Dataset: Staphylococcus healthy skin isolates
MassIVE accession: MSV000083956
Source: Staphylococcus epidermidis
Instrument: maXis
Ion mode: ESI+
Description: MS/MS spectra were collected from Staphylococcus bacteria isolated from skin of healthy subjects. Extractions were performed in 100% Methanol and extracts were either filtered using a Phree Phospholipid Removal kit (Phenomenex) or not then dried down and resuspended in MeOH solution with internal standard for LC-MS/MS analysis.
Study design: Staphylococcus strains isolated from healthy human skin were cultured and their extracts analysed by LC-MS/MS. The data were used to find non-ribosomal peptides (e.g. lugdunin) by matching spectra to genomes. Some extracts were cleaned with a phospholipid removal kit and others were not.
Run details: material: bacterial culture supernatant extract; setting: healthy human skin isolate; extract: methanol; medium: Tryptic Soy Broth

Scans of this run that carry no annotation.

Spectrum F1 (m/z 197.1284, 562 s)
91.053 | 7 / 197.127 | 100

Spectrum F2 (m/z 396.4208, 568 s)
209.149 | 10 / 211.142 | 14 / 225.072 | 10 / 233.122 | 19 / 234.128 | 15 / 283.080 | 14 / 323.058 | 14 / 339.262 | 12 / 343.189 | 9 / 396.421 | 100

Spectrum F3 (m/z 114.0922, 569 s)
96.084 | 11 / 114.092 | 100

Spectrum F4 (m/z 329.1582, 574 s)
171.021 | 23 / 225.111 | 22 / 263.214 | 16 / 263.879 | 19 / 270.272 | 21 / 311.116 | 25 / 329.156 | 100

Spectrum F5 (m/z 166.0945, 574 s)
120.081 | 11 / 124.089 | 15 / 125.810 | 2 / 126.194 | 3 / 166.097 | 100

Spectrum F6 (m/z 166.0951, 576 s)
123.115 | 6 / 124.080 | 16 / 166.095 | 100

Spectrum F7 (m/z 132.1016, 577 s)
86.096 | 100 / 116.064 | 22 / 121.967 | 14 / 132.100 | 83

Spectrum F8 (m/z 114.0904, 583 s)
114.091 | 100 / 114.128 | 12

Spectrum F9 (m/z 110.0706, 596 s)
82.937 | 11 / 100.941 | 15 / 100.952 | 14 / 110.073 | 100

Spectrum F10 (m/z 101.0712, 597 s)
101.072 | 100 / 101.109 | 35
